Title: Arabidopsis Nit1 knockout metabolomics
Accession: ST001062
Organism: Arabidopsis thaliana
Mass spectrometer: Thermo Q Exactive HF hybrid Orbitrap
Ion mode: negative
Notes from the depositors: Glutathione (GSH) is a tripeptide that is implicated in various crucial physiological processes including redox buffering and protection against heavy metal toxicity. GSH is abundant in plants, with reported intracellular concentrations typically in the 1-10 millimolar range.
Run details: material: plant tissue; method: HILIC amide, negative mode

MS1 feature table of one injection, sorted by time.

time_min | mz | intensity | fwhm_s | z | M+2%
4.03 | 144.9225 | 1.3e6 | 3 | - | -
4.04 | 181.0711 | 3.6e5 | 5 | - | -
4.05 | 134.8936 | 2.0e6 | 2 | - | -
4.05 | 255.8223 | 3.8e5 | 13 | - | -
4.05 | 115.9196 | 1.0e6 | 1 | - | -
4.05 | 115.0026 | 5.5e5 | 17 | - | -
4.05 | 201.8016 | 3.9e5 | 13 | - | -
4.05 | 237.0438 | 3.7e5 | 6 | - | -
4.05 | 162.8382 | 2.9e5 | 17 | - | -
4.08 | 147.0653 | 2.4e6 | 18 | 1 | -
4.08 | 364.0890 | 7.2e5 | 13 | - | -
4.08 | 322.0935 | 6.5e5 | 7 | 1 | -
4.08 | 388.0526 | 5.1e5 | 6 | 1 | -
4.08 | 171.9462 | 3.4e5 | 11 | - | -
4.08 | 337.0699 | 3.1e5 | 12 | 1 | 26
4.08 | 385.0895 | 2.4e5 | 7 | - | -
4.09 | 347.0987 | 2.9e6 | 12 | 1 | 3
4.09 | 115.9196 | 1.1e6 | 9 | - | -
4.09 | 257.8193 | 3.5e5 | 12 | - | -
4.10 | 116.9274 | 9.1e5 | 9 | - | -
4.10 | 111.0076 | 6.7e5 | 2 | - | -
4.11 | 134.8936 | 1.8e6 | 4 | - | -
4.11 | 350.0368 | 1.1e6 | 8 | 1 | -
4.11 | 177.0398 | 1.0e6 | 12 | - | -
4.11 | 186.1130 | 4.4e5 | 13 | - | -
4.11 | 190.9279 | 3.2e5 | 14 | - | -
4.11 | 387.1666 | 2.8e5 | 10 | 1 | -
4.12 | 115.0026 | 7.7e5 | 5 | - | -
4.12 | 114.0185 | 5.6e5 | 3 | - | -
4.12 | 160.8411 | 3.2e5 | 24 | - | -
4.13 | 189.8574 | 4.8e5 | 34 | - | -
4.13 | 387.1301 | 6.7e5 | 6 | 1 | -
4.15 | 144.9225 | 1.5e6 | 7 | - | -
4.15 | 195.0328 | 5.0e5 | 9 | - | -
4.15 | 351.8616 | 4.7e5 | 8 | 1 | -
4.15 | 74.9897 | 2.8e5 | 10 | - | -
4.15 | 61.9785 | 2.5e5 | 13 | - | -
4.15 | 317.8817 | 2.4e5 | 6 | - | -
4.16 | 140.9852 | 2.6e5 | 4 | - | -
4.17 | 134.8936 | 2.1e6 | 4 | - | -
4.17 | 253.0389 | 1.3e6 | 7 | - | -
4.17 | 189.0762 | 5.4e5 | 5 | 1 | -
4.17 | 353.8586 | 4.5e5 | 8 | - | -
4.17 | 323.0178 | 3.5e5 | 8 | 1 | 33
4.17 | 315.8847 | 3.4e5 | 10 | - | -
4.18 | 243.0510 | 1.1e6 | 11 | - | -
4.18 | 288.0446 | 5.1e5 | 11 | 1 | -
4.18 | 345.9636 | 4.4e5 | 4 | - | -
4.18 | 151.0027 | 3.3e5 | 9 | - | -
4.18 | 169.0134 | 2.8e5 | 10 | - | -
4.19 | 254.0918 | 2.5e5 | 2 | - | -
4.20 | 83.0126 | 2.0e6 | 2 | - | -
4.20 | 140.9853 | 5.2e5 | 3 | - | -
4.21 | 72.9918 | 2.6e6 | 4 | - | -
4.21 | 132.8668 | 1.6e6 | 13 | - | -
4.21 | 309.0466 | 1.4e6 | 9 | 1 | -
4.21 | 115.9196 | 1.1e6 | 7 | - | -
4.21 | 134.8640 | 1.0e6 | 26 | - | -
4.21 | 468.1305 | 5.8e5 | 4 | - | -
4.21 | 227.0193 | 4.1e5 | 10 | - | -
4.21 | 300.0171 | 2.7e5 | 4 | - | -
4.21 | 211.0279 | 2.5e5 | 5 | - | -
4.22 | 292.0313 | 3.3e6 | 17 | 1 | -
4.22 | 114.0185 | 1.1e6 | 18 | - | -
4.22 | 281.0516 | 9.5e5 | 16 | - | -
4.22 | 63.5045 | 4.7e5 | 9 | - | -
4.22 | 263.0410 | 4.0e5 | 9 | - | -
4.22 | 320.0625 | 3.2e5 | 9 | - | -
4.22 | 392.0365 | 2.9e5 | 4 | - | -
4.22 | 581.1880 | 2.2e5 | 5 | - | -
4.22 | 91.0024 | 2.0e6 | 13 | - | -
4.22 | 144.9224 | 1.2e6 | 15 | - | -
4.22 | 226.9350 | 6.0e5 | 7 | - | -
4.22 | 276.0362 | 2.4e5 | 11 | - | -
4.23 | 229.9966 | 2.6e6 | 7 | 1 | -
4.23 | 223.0457 | 1.1e6 | 7 | - | -
4.23 | 172.9683 | 8.2e5 | 10 | - | -
4.23 | 297.0982 | 2.8e5 | 5 | - | -
4.24 | 103.0025 | 3.0e6 | 3 | - | -
4.24 | 183.9993 | 1.0e6 | 6 | - | -
4.24 | 172.9992 | 9.7e5 | 5 | - | -
4.24 | 177.0397 | 9.6e5 | 6 | - | -
4.24 | 353.0518 | 8.3e5 | 7 | - | -
4.24 | 210.9825 | 7.5e5 | 8 | - | -
4.24 | 226.9317 | 7.0e5 | 6 | - | -
4.24 | 227.0094 | 6.8e5 | 7 | - | -
4.24 | 136.8621 | 5.4e5 | 8 | - | -
4.24 | 189.0035 | 5.3e5 | 6 | - | -
4.24 | 469.0809 | 4.9e5 | 2 | - | -
4.24 | 299.1139 | 4.5e5 | 3 | - | -
4.24 | 409.0990 | 4.5e5 | 4 | - | -
4.24 | 583.0608 | 4.2e5 | 3 | - | -
4.24 | 351.0573 | 3.3e5 | 2 | - | -
4.24 | 373.0224 | 3.0e5 | 4 | - | -
4.24 | 377.0537 | 2.9e5 | 5 | - | -
4.24 | 503.1961 | 2.8e5 | 2 | - | -
4.24 | 217.0714 | 2.7e5 | 5 | - | -
4.24 | 517.1546 | 2.7e5 | 7 | - | -
4.24 | 435.9585 | 2.6e5 | 8 | - | -
4.24 | 517.2118 | 2.4e5 | 6 | - | -
4.24 | 215.0194 | 2.4e5 | 6 | - | -
4.24 | 117.9275 | 2.4e5 | 10 | - | -
4.24 | 175.8222 | 2.2e5 | 6 | - | -
4.25 | 256.0196 | 1.5e6 | 9 | 1 | -
4.25 | 140.0091 | 2.2e5 | 5 | - | -
4.25 | 116.9274 | 2.2e6 | 7 | - | -
4.25 | 226.9829 | 6.6e5 | 8 | - | -
4.25 | 159.0290 | 6.0e5 | 7 | - | -
4.25 | 88.9868 | 5.6e5 | 8 | - | -
4.25 | 347.0064 | 4.3e5 | 5 | - | -
4.25 | 129.0444 | 3.9e5 | 8 | - | -
4.25 | 361.1508 | 3.8e5 | 11 | - | -
4.25 | 228.0511 | 2.9e5 | 5 | - | -
4.25 | 255.0128 | 2.8e5 | 5 | - | -
4.25 | 111.0294 | 2.2e5 | 7 | - | -
4.26 | 347.1419 | 3.3e5 | 5 | - | -
4.27 | 839.4944 | 3.1e5 | 3 | - | -
4.27 | 308.9560 | 2.5e5 | 5 | - | -
4.27 | 385.0518 | 2.4e5 | 5 | - | -
4.28 | 67.0176 | 4.5e5 | 9 | - | -
4.28 | 331.9480 | 3.5e5 | 2 | - | -
4.28 | 101.0232 | 2.9e6 | 5 | - | -
4.28 | 391.0329 | 2.6e6 | 6 | - | -
4.28 | 208.9854 | 2.6e6 | 7 | 1 | -
4.28 | 115.0025 | 1.9e6 | 11 | - | -
4.28 | 73.0282 | 1.7e6 | 8 | - | -
4.28 | 447.9592 | 1.3e6 | 6 | 1 | -
4.28 | 259.1189 | 1.1e6 | 3 | - | -
4.28 | 837.4846 | 1.0e6 | 3 | 1 | -
4.28 | 516.1518 | 1.0e6 | 8 | - | -
4.28 | 63.5035 | 7.9e5 | 10 | - | -
4.28 | 390.0365 | 6.5e5 | 6 | - | -
4.28 | 101.9325 | 6.4e5 | 18 | - | -
4.28 | 176.8165 | 6.2e5 | 3 | - | -
4.28 | 130.9975 | 4.5e5 | 6 | - | -
4.28 | 120.9954 | 4.0e5 | 3 | - | -
4.28 | 60.9918 | 3.9e5 | 5 | - | -
4.28 | 325.1846 | 3.8e5 | 3 | - | -
4.28 | 94.0286 | 3.4e5 | 5 | - | -
4.28 | 141.0183 | 3.3e5 | 2 | - | -
4.28 | 311.1691 | 3.2e5 | 6 | - | -
4.28 | 303.0361 | 2.7e5 | 9 | - | -
4.28 | 135.0288 | 2.7e5 | 4 | - | -
4.28 | 259.0095 | 2.6e5 | 4 | - | -
4.29 | 124.9869 | 1.8e6 | 7 | - | -
4.29 | 306.0469 | 1.2e6 | 21 | - | -
4.29 | 290.9451 | 9.9e5 | 2 | - | -
4.29 | 127.0026 | 8.5e5 | 8 | - | -
4.29 | 253.9997 | 5.1e5 | 13 | - | -
4.29 | 180.8121 | 4.0e5 | 2 | - | -
4.29 | 86.7578 | 4.0e5 | 8 | - | -
4.29 | 185.0085 | 3.8e5 | 4 | - | -
4.30 | 147.0289 | 2.6e6 | 9 | 1 | -
4.30 | 815.5004 | 1.6e6 | 4 | 1 | -
4.30 | 275.0411 | 1.3e6 | 5 | 1 | -
4.30 | 287.0046 | 1.3e6 | 7 | 1 | -
4.30 | 339.0934 | 1.1e6 | 22 | - | -
4.30 | 86.7561 | 7.7e5 | 7 | - | -
4.30 | 400.9452 | 6.8e5 | 8 | - | -
4.30 | 68.9969 | 5.3e5 | 5 | - | -
4.30 | 240.9966 | 4.2e5 | 6 | - | -
4.30 | 335.0620 | 3.4e5 | 3 | - | -
4.30 | 91.2589 | 3.2e5 | 5 | - | -
4.30 | 273.0246 | 6.9e5 | 3 | - | -
4.30 | 68.2368 | 6.6e5 | 5 | - | -
4.30 | 272.9615 | 6.3e5 | 5 | - | -
4.30 | 325.0779 | 4.0e5 | 5 | - | -
4.30 | 170.9928 | 3.6e5 | 3 | - | -
4.30 | 166.9953 | 3.3e5 | 8 | - | -
4.32 | 135.0441 | 1.7e6 | 6 | - | -
4.32 | 222.7645 | 1.5e6 | 6 | - | -
4.32 | 67.7361 | 1.2e6 | 5 | - | -
4.32 | 487.7062 | 1.2e6 | 3 | - | -
4.32 | 68.2356 | 1.2e6 | 5 | - | -
4.32 | 405.7816 | 9.3e5 | 3 | - | -
4.32 | 272.9265 | 8.8e5 | 4 | - | -
4.32 | 296.6866 | 6.7e5 | 3 | - | -
4.32 | 67.7373 | 6.4e5 | 5 | - | -
4.32 | 273.0290 | 5.6e5 | 3 | - | -
4.32 | 272.9304 | 5.4e5 | 4 | - | -
4.32 | 254.9334 | 5.2e5 | 5 | - | -
4.32 | 252.9355 | 4.8e5 | 5 | - | -
4.32 | 403.7843 | 4.7e5 | 3 | - | -
4.32 | 397.8082 | 4.2e5 | 2 | - | -
4.32 | 129.0455 | 2.5e5 | 5 | - | -
4.32 | 395.8111 | 2.4e5 | 4 | - | -
4.32 | 233.8083 | 2.3e5 | 3 | - | -
4.32 | 294.6886 | 5.4e5 | 3 | - | -
4.32 | 483.7101 | 4.8e5 | 3 | - | -
4.32 | 407.7797 | 4.5e5 | 3 | - | -
4.32 | 489.7042 | 3.8e5 | 3 | - | -
4.32 | 250.7389 | 3.3e5 | 3 | - | -
4.32 | 206.7887 | 3.1e5 | 5 | - | -
4.33 | 220.7665 | 7.1e5 | 6 | - | -
4.34 | 377.6030 | 1.5e6 | 3 | - | -
4.34 | 373.6072 | 1.3e6 | 3 | - | -
4.34 | 224.7627 | 1.3e6 | 6 | - | -
4.34 | 178.8433 | 1.2e6 | 3 | - | -
4.34 | 180.8415 | 1.2e6 | 4 | - | -
4.34 | 485.7083 | 1.2e6 | 3 | - | -
4.34 | 173.0011 | 4.9e5 | 6 | - | -
4.34 | 441.7584 | 3.9e5 | 3 | - | -
4.34 | 371.6096 | 3.6e5 | 2 | - | -
4.34 | 226.7608 | 2.8e5 | 3 | - | -
4.34 | 252.7369 | 2.5e5 | 3 | - | -
4.34 | 359.8345 | 2.5e5 | 4 | - | -
4.34 | 279.9466 | 2.3e5 | 5 | - | -
4.34 | 129.0249 | 2.2e5 | 5 | - | -
4.34 | 443.7560 | 2.2e5 | 3 | - | -
4.34 | 375.6050 | 2.0e6 | 3 | - | -
4.34 | 290.9547 | 1.7e6 | 5 | - | -
4.34 | 288.9566 | 1.5e6 | 5 | - | -
4.34 | 272.8608 | 5.6e5 | 6 | - | -
4.34 | 387.1299 | 5.3e5 | 4 | - | -
4.34 | 163.0240 | 5.2e5 | 17 | - | -
4.34 | 399.0936 | 3.8e5 | 2 | - | -
4.34 | 379.6011 | 3.0e5 | 2 | - | -
4.34 | 119.0490 | 2.7e5 | 2 | - | -
4.34 | 179.0341 | 2.4e5 | 2 | - | -
4.34 | 361.8324 | 2.3e5 | 3 | - | -
4.35 | 399.0572 | 3.1e5 | 6 | - | -
4.36 | 99.0096 | 3.6e5 | 4 | - | -
4.37 | 353.1093 | 2.1e5 | 13 | - | -
4.37 | 101.0232 | 1.1e6 | 2 | - | -
4.37 | 119.0490 | 2.9e5 | 3 | - | -
4.38 | 345.1194 | 9.8e5 | 6 | 1 | -
4.38 | 173.0474 | 2.6e5 | 3 | - | -
4.40 | 100.0028 | 3.0e6 | 1 | - | -
4.40 | 101.0232 | 1.2e6 | 2 | - | -
4.40 | 132.8668 | 1.1e6 | 3 | - | -
4.40 | 134.8936 | 1.0e6 | 5 | - | -
4.40 | 178.8145 | 1.0e6 | 5 | - | -
4.40 | 245.0069 | 5.8e5 | 25 | - | -
4.40 | 180.8123 | 5.5e5 | 4 | - | -
4.40 | 136.8907 | 3.8e5 | 16 | - | -
4.40 | 338.0888 | 2.5e5 | 2 | - | -
4.40 | 447.9589 | 2.5e5 | 2 | - | -
4.40 | 259.1189 | 2.2e5 | 3 | - | -
4.41 | 254.0902 | 2.5e5 | 19 | - | -
4.42 | 134.0462 | 9.1e5 | 3 | - | -
4.42 | 100.9325 | 2.6e6 | 3 | - | -
4.44 | 89.0233 | 1.6e6 | 2 | - | -
4.45 | 134.0462 | 1.5e6 | 3 | 1 | -
4.45 | 116.9274 | 1.0e6 | 5 | - | -
4.46 | 100.0028 | 2.7e6 | 9 | 1 | -
4.46 | 72.9918 | 1.8e6 | 6 | - | -
4.46 | 147.0653 | 1.8e6 | 4 | - | -
4.46 | 144.9225 | 8.5e5 | 5 | - | -
4.46 | 133.0496 | 6.9e5 | 15 | - | -
4.46 | 114.0185 | 6.6e5 | 25 | - | -
4.46 | 161.0811 | 4.3e5 | 18 | - | -
4.46 | 186.1130 | 3.1e5 | 17 | - | -
4.46 | 142.0499 | 2.8e5 | 2 | - | -
4.48 | 197.8074 | 1.2e6 | 5 | - | -
4.48 | 87.0075 | 1.1e6 | 11 | - | -
4.48 | 315.8847 | 6.8e5 | 8 | 1 | 70
4.48 | 160.8411 | 5.2e5 | 13 | - | -
4.48 | 355.8555 | 2.6e5 | 6 | - | -
4.48 | 584.1998 | 2.5e5 | 4 | - | -
4.49 | 85.0282 | 2.3e6 | 4 | - | -
4.49 | 116.9274 | 1.0e6 | 3 | - | -
4.49 | 351.8616 | 8.7e5 | 7 | 1 | 91
4.49 | 521.2034 | 8.3e5 | 4 | 1 | -
4.49 | 142.0500 | 6.5e5 | 4 | - | -
4.49 | 199.8045 | 5.1e5 | 5 | - | -
4.49 | 195.0328 | 4.0e5 | 15 | - | -
4.49 | 567.2093 | 2.5e5 | 5 | 1 | -
4.49 | 71.0126 | 1.7e6 | 3 | - | -
4.49 | 263.0159 | 2.2e5 | 16 | - | -
4.50 | 117.0182 | 1.6e6 | 8 | - | -
4.50 | 160.0607 | 8.6e5 | 4 | 1 | -
4.52 | 195.8103 | 9.5e5 | 5 | - | -
4.52 | 144.9224 | 7.7e5 | 2 | - | -
4.52 | 133.0495 | 5.4e5 | 22 | - | -
4.52 | 189.8574 | 3.3e5 | 14 | - | -
4.53 | 146.9650 | 5.4e5 | 8 | - | -
4.53 | 162.8382 | 4.5e5 | 14 | - | -
4.53 | 91.0025 | 2.1e6 | 13 | - | -
4.53 | 89.0232 | 1.5e6 | 7 | - | -
4.54 | 99.9246 | 2.4e5 | 22 | - | -
4.55 | 190.9279 | 3.5e5 | 17 | - | -
4.56 | 272.0262 | 2.9e5 | 17 | - | -
4.56 | 153.8677 | 2.4e5 | 11 | - | -
4.57 | 214.8797 | 3.5e5 | 13 | - | -
4.59 | 211.0279 | 5.6e5 | 3 | - | -
4.59 | 187.8604 | 5.2e5 | 14 | - | -
4.59 | 137.0234 | 3.9e5 | 6 | 1 | -
4.59 | 253.0356 | 3.9e5 | 6 | - | -
4.59 | 146.9376 | 3.1e5 | 17 | - | -
4.60 | 311.1351 | 7.3e5 | 6 | 1 | -
4.60 | 146.9650 | 7.1e5 | 4 | - | -
4.60 | 323.0985 | 6.6e5 | 5 | 1 | -
4.60 | 220.0613 | 3.5e5 | 8 | 1 | -
4.60 | 223.0458 | 2.3e5 | 5 | - | -
4.61 | 115.9196 | 6.2e5 | 2 | - | -
4.61 | 338.0886 | 2.2e5 | 5 | - | -
4.61 | 91.0025 | 2.2e6 | 1 | 1 | -
4.61 | 167.0553 | 9.8e5 | 4 | 1 | -
4.61 | 322.0934 | 4.0e5 | 10 | - | -
4.63 | 253.9402 | 2.2e5 | 2 | - | -
4.64 | 100.0028 | 2.4e6 | 4 | - | -
4.64 | 134.8640 | 9.4e5 | 17 | - | -
4.64 | 124.9869 | 6.2e5 | 2 | - | -
4.64 | 239.0772 | 5.7e5 | 4 | - | -
4.64 | 321.0634 | 2.6e5 | 2 | - | -
4.64 | 273.0983 | 2.2e5 | 5 | - | -
4.64 | 347.0986 | 2.6e5 | 3 | - | -
4.65 | 101.0232 | 2.0e6 | 3 | - | -
4.66 | 115.9196 | 6.5e5 | 21 | - | -
4.66 | 229.0578 | 2.5e5 | 7 | - | -
4.66 | 228.9799 | 2.5e5 | 5 | - | -
4.66 | 116.9274 | 2.5e6 | 6 | - | -
4.66 | 87.0075 | 2.0e6 | 10 | - | -
4.66 | 132.8668 | 1.7e6 | 16 | - | -
4.66 | 447.9593 | 1.5e6 | 3 | 1 | -
4.66 | 73.0282 | 1.4e6 | 4 | - | -
4.66 | 115.0025 | 1.3e6 | 9 | - | -
4.66 | 210.9826 | 1.1e6 | 6 | - | -
4.66 | 390.0365 | 7.1e5 | 2 | - | -
4.66 | 290.9450 | 7.0e5 | 7 | - | -
4.66 | 189.0035 | 6.7e5 | 4 | - | -
4.66 | 330.0469 | 5.1e5 | 5 | - | -
4.66 | 373.0222 | 4.8e5 | 3 | - | -
4.66 | 68.9969 | 3.7e5 | 7 | - | -
4.66 | 117.9275 | 3.6e5 | 5 | - | -
4.66 | 166.9953 | 3.5e5 | 7 | - | -
4.66 | 402.9459 | 3.4e5 | 2 | - | -
4.66 | 161.0083 | 3.2e5 | 5 | - | -
4.66 | 96.9919 | 2.7e5 | 2 | - | -
4.66 | 255.0129 | 2.7e5 | 12 | - | -
4.66 | 263.0562 | 2.6e5 | 4 | - | -
4.66 | 185.0085 | 2.6e5 | 5 | - | -
4.66 | 435.9588 | 2.5e5 | 4 | - | -
4.66 | 308.9560 | 2.5e5 | 4 | - | -
4.66 | 337.0419 | 2.2e5 | 3 | - | -
4.67 | 391.0329 | 3.0e6 | 3 | 1 | -
4.67 | 147.0289 | 2.6e6 | 5 | 1 | -
4.67 | 100.0028 | 2.3e6 | 3 | - | -
4.67 | 124.9869 | 1.5e6 | 4 | - | -
4.67 | 117.0182 | 1.4e6 | 6 | - | -
4.67 | 287.0046 | 1.3e6 | 3 | 1 | -
4.67 | 275.0412 | 1.2e6 | 3 | - | -
4.67 | 400.9452 | 9.6e5 | 4 | - | -
4.67 | 127.0025 | 6.7e5 | 4 | - | -
4.67 | 86.7562 | 6.5e5 | 4 | - | -
4.67 | 136.8621 | 6.4e5 | 17 | - | -
4.67 | 88.9868 | 5.4e5 | 3 | - | -
4.67 | 67.0176 | 5.0e5 | 4 | - | -
4.67 | 63.5046 | 4.6e5 | 15 | - | -
4.67 | 240.9965 | 4.5e5 | 5 | - | -
4.67 | 86.7578 | 3.6e5 | 5 | - | -
4.67 | 170.9929 | 3.5e5 | 3 | - | -
4.67 | 583.0602 | 3.2e5 | 2 | - | -
4.67 | 320.0628 | 3.0e5 | 4 | - | -
4.67 | 228.9312 | 3.0e5 | 4 | - | -
4.67 | 174.0153 | 2.9e5 | 3 | - | -
4.67 | 325.1846 | 2.5e5 | 2 | - | -
4.67 | 229.0544 | 2.4e5 | 5 | - | -
4.69 | 100.9324 | 2.5e6 | 8 | - | -
4.69 | 322.0783 | 9.8e5 | 6 | - | -
4.69 | 63.5035 | 8.0e5 | 10 | - | -
4.69 | 385.1508 | 3.5e5 | 4 | - | -
4.69 | 91.0025 | 2.0e6 | 8 | - | -
4.69 | 72.9918 | 1.8e6 | 11 | - | -
4.69 | 130.0499 | 1.6e6 | 4 | 1 | -
4.69 | 198.0073 | 1.0e6 | 3 | - | -
4.69 | 227.0094 | 8.4e5 | 9 | - | -
4.69 | 226.9321 | 7.5e5 | 3 | - | -
4.69 | 230.9974 | 7.4e5 | 6 | - | -
4.69 | 155.0340 | 7.3e5 | 5 | - | -
4.69 | 227.0556 | 6.1e5 | 3 | - | -
4.69 | 304.0676 | 5.1e5 | 6 | - | -
4.69 | 146.0166 | 3.9e5 | 7 | - | -
4.69 | 130.9975 | 3.7e5 | 2 | - | -
4.69 | 61.9779 | 3.1e5 | 7 | - | -
4.69 | 128.9909 | 3.1e5 | 7 | - | -
4.69 | 301.0931 | 2.8e5 | 6 | - | -
4.69 | 359.0987 | 2.6e5 | 3 | - | -
4.69 | 259.1188 | 2.3e5 | 4 | - | -
4.69 | 154.9977 | 2.1e5 | 7 | - | -
4.70 | 100.0028 | 2.5e6 | 2 | - | -
4.70 | 83.0126 | 2.2e6 | 2 | - | -
4.71 | 521.2033 | 4.5e5 | 3 | - | -
4.71 | 88.0391 | 3.6e5 | 6 | - | -
4.71 | 330.0833 | 2.7e5 | 7 | - | -
4.72 | 83.0126 | 2.4e6 | 9 | - | -
4.72 | 115.0693 | 1.6e6 | 4 | - | -
4.72 | 119.0337 | 3.7e5 | 2 | - | -
4.74 | 100.0028 | 2.3e6 | 5 | - | -
4.74 | 117.0182 | 8.5e5 | 6 | - | -
4.74 | 347.0987 | 3.8e5 | 4 | - | -
4.74 | 143.0043 | 2.2e5 | 3 | - | -
4.75 | 220.0613 | 3.3e5 | 8 | - | -
4.75 | 222.0770 | 2.8e5 | 5 | - | -
4.75 | 414.1046 | 2.8e5 | 3 | - | -
4.75 | 451.9728 | 2.2e5 | 4 | - | -
4.75 | 281.0516 | 2.8e5 | 9 | - | -
4.76 | 165.0397 | 2.7e5 | 4 | - | -
4.76 | 253.9446 | 2.4e5 | 5 | - | -
4.76 | 75.9891 | 2.2e5 | 3 | - | -
